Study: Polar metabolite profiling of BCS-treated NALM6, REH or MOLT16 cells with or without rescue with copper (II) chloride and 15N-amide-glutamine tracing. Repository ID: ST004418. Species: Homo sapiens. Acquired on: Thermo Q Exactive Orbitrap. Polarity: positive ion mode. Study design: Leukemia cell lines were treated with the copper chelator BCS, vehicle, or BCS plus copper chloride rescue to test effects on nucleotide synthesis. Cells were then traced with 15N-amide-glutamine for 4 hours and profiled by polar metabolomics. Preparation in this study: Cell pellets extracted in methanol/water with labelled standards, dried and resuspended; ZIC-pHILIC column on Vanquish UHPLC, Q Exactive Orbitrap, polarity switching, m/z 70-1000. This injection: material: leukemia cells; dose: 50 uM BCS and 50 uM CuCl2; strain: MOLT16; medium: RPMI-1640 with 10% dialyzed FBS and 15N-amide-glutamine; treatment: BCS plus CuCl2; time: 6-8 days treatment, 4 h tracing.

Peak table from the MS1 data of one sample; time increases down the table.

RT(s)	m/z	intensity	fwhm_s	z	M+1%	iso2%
268	537.193	1.1e5	16	-	-	-
268	118.065	9.4e4	23	-	-	-
268	164.144	8.2e4	7	-	-	-
269	128.034	1.6e5	30	-	-	-
271	227.085	1.3e5	14	-	-	-
271	172.141	1.0e5	29	-	-	-
271	273.108	8.6e4	22	-	-	-
272	245.095	3.5e5	68	-	-	-
272	733.000	1.1e5	10	-	-	-
274	155.093	6.1e5	9	-	-	-
274	138.103	5.4e5	7	-	-	-
274	193.109	5.3e5	7	-	-	-
274	149.082	5.0e5	9	-	-	-
274	181.109	4.7e5	7	-	-	-
274	168.113	4.7e5	7	-	-	-
274	175.098	4.2e5	7	-	-	-
274	208.120	3.8e5	7	-	-	-
274	153.077	3.5e5	9	-	-	-
274	178.098	3.2e5	7	-	-	-
274	142.098	3.2e5	9	-	-	-
274	207.124	3.0e5	6	-	-	-
274	197.104	2.8e5	7	-	-	-
274	150.066	2.4e5	9	-	-	-
274	205.109	2.2e5	17	-	-	-
274	144.113	1.9e5	9	-	-	-
274	196.120	1.8e5	22	-	-	-
274	181.072	1.7e5	7	-	-	-
274	180.077	1.5e5	9	-	-	-
274	455.032	1.5e5	55	-	-	-
274	144.077	1.4e5	32	-	-	-
274	167.129	1.4e5	13	-	-	-
274	194.093	1.1e5	7	-	-	-
274	274.103	8.1e4	13	-	-	-
275	136.087	9.1e5	9	-	-	-
275	73.076	8.2e5	9	-	-	-
275	97.076	7.8e5	9	-	-	-
275	154.098	7.6e5	7	-	-	-
275	179.093	6.9e5	9	-	-	-
275	163.098	6.1e5	9	-	-	-
275	165.114	5.5e5	9	-	-	-
275	110.071	5.2e5	9	-	-	-
275	126.066	5.1e5	9	-	-	-
275	167.093	5.0e5	9	-	-	-
275	150.103	4.6e5	6	-	-	-
275	156.077	4.5e5	7	-	-	-
275	170.093	4.3e5	9	-	-	-
275	169.109	4.3e5	9	-	-	-
275	152.082	4.2e5	10	-	-	-
275	194.104	4.1e5	7	-	-	-
275	165.077	3.5e5	9	-	-	-
275	191.093	3.5e5	9	-	-	-
275	139.098	3.4e5	10	-	-	-
275	123.067	3.4e5	12	-	-	-
275	115.087	3.3e5	22	-	-	-
275	177.114	3.2e5	7	-	-	-
275	102.066	3.1e5	7	-	-	-
275	278.086	3.1e5	25	-	-	-
275	164.082	3.1e5	13	-	-	-
275	130.098	3.1e5	7	-	-	-
275	145.097	2.8e5	9	-	-	-
275	206.104	2.8e5	13	-	-	-
275	182.093	2.6e5	9	-	-	-
275	184.108	2.6e5	7	-	-	-
275	195.088	2.5e5	10	-	-	-
275	148.087	2.5e5	7	-	-	-
275	218.104	2.5e5	10	-	-	-
275	124.051	2.5e5	9	-	-	-
275	141.077	2.3e5	9	-	-	-
275	241.155	2.1e5	23	-	-	-
275	204.124	2.0e5	13	-	-	-
275	116.082	1.8e5	14	-	-	-
275	295.048	1.8e5	17	-	-	-
275	183.124	1.6e5	10	-	-	-
275	90.547	1.4e5	25	-	-	-
275	392.090	1.2e5	32	-	-	-
275	435.938	1.2e5	52	-	-	-
275	181.991	1.1e5	41	-	-	-
275	115.050	8.9e4	30	-	-	-
277	398.975	4.0e5	7	-	-	-
277	128.082	3.7e5	10	-	-	-
277	142.061	2.5e5	12	-	-	-
277	347.107	1.5e5	22	-	-	-
277	334.112	1.3e5	19	-	-	-
277	109.076	1.2e5	16	-	-	-
277	114.055	1.1e5	13	-	-	-
277	82.053	9.9e4	20	-	-	-
277	175.090	9.7e4	29	-	-	-
277	112.051	9.3e4	19	-	-	-
278	90.218	1.2e5	80	-	-	-
278	193.090	9.8e4	20	-	-	-
278	178.159	9.3e4	9	-	-	-
280	209.092	1.5e5	16	-	-	-
280	242.175	8.7e4	22	-	-	-
281	576.004	2.4e5	23	-	-	-
282	198.186	1.5e5	35	-	-	-
282	209.056	1.1e5	19	-	-	-
284	124.092	3.2e5	9	-	-	-
284	200.002	2.5e5	12	-	-	-
284	180.066	1.4e5	22	-	-	-
284	158.045	1.4e5	19	-	-	-
284	230.113	1.2e5	25	-	-	-
284	202.017	1.1e5	7	-	-	-
284	294.115	9.0e4	25	-	-	-
284	258.060	8.3e4	51	-	-	-
285	459.974	1.6e5	22	-	-	-
285	202.091	1.3e5	32	-	-	-
285	245.193	1.0e5	26	-	-	-
287	178.118	1.1e5	17	-	-	-
287	174.057	1.0e5	42	-	-	-
288	90.547	1.5e5	32	-	-	-
288	818.928	1.1e5	25	-	-	-
288	175.117	1.0e5	13	-	-	-
288	285.107	9.5e4	13	-	-	-
290	97.076	8.7e5	9	-	-	-
290	83.060	8.6e5	6	-	-	-
290	117.066	4.8e5	6	-	-	-
290	256.046	4.7e5	22	-	-	-
290	193.109	4.7e5	9	-	-	-
290	225.069	4.4e5	14	-	-	-
290	138.103	4.1e5	10	-	-	-
290	111.081	3.9e5	13	-	-	-
290	130.098	3.8e5	10	-	-	-
290	294.053	3.3e5	10	-	-	-
290	183.088	2.8e5	13	-	-	-
290	149.060	2.1e5	25	-	-	-
290	354.121	1.9e5	13	-	-	-
290	187.181	1.8e5	19	-	-	-
290	131.049	1.7e5	26	-	-	-
290	123.092	1.7e5	65	-	-	-
290	436.932	1.6e5	23	-	-	-
290	169.097	1.4e5	7	-	-	-
290	75.055	1.4e5	27	-	-	-
290	594.030	1.4e5	20	-	-	-
290	393.290	1.3e5	39	-	-	-
290	254.095	1.2e5	19	-	-	-
290	72.044	1.2e5	49	-	-	-
290	91.054	1.2e5	14	-	-	-
290	733.000	1.1e5	9	-	-	-
290	174.107	9.8e4	16	-	-	-
291	118.065	3.2e5	23	-	-	-
291	546.030	8.3e4	19	-	-	-
293	604.057	1.5e5	17	-	-	-
293	152.108	1.4e5	22	-	-	-
294	562.056	2.2e5	20	-	-	-
294	190.087	1.2e5	14	-	-	-
294	217.140	9.2e4	20	-	-	-
295	149.064	3.6e5	49	-	-	-
295	396.978	2.8e5	59	-	-	-
295	572.084	2.5e5	19	-	-	-
295	103.054	1.7e5	25	-	-	-
295	482.051	1.2e5	9	-	-	-
295	232.101	1.0e5	16	-	-	-
295	288.090	9.6e4	10	-	-	-
295	275.087	8.2e4	9	-	-	-
297	83.060	6.1e5	6	-	-	-
297	89.995	4.7e5	56	-	-	-
297	221.121	3.8e5	75	-	-	-
297	200.184	1.7e5	299	-	-	-
297	251.185	1.1e5	42	-	-	-
297	90.220	1.0e5	19	-	-	-
297	150.055	9.4e4	12	-	-	-
297	721.503	8.9e4	6	-	-	-
298	185.056	1.7e5	20	-	-	-
298	413.918	1.2e5	20	-	-	-
298	811.600	8.0e4	12	-	-	-
300	544.034	8.3e5	62	1	23	-
300	244.081	1.9e5	32	-	-	-
300	229.199	1.3e5	27	-	-	-
300	124.063	1.2e5	29	-	-	-
300	160.061	1.1e5	36	-	-	-
300	228.232	1.1e5	27	-	-	-
300	414.227	9.0e4	14	-	-	-
301	156.077	9.1e5	6	-	-	-
301	126.066	8.9e5	6	-	-	-
301	170.093	8.8e5	7	-	-	-
301	131.082	8.3e5	6	-	-	-
301	150.103	8.2e5	9	-	-	-
301	167.093	7.6e5	6	-	-	-
301	139.098	7.3e5	6	-	-	-
301	175.098	7.2e5	9	-	-	-
301	169.109	7.2e5	7	-	-	-
301	110.071	6.8e5	6	-	-	-
301	138.066	6.8e5	6	-	-	-
301	130.098	6.6e5	12	-	-	-
301	111.092	6.5e5	6	-	-	-
301	128.082	6.5e5	7	-	-	-
301	222.097	6.5e5	7	-	-	-
301	153.114	6.5e5	6	-	-	-
301	149.082	6.5e5	6	-	-	-
301	206.103	6.3e5	6	-	-	-
301	165.077	6.2e5	6	-	-	-
301	194.104	5.9e5	9	-	-	-
301	125.082	5.6e5	6	-	-	-
301	164.082	5.6e5	9	-	-	-
301	178.109	5.5e5	6	-	-	-
301	197.104	5.4e5	9	-	-	-
301	184.108	5.4e5	10	-	-	-
301	117.066	5.4e5	9	-	-	-
301	191.093	5.4e5	12	-	-	-
301	177.114	5.1e5	7	-	-	-
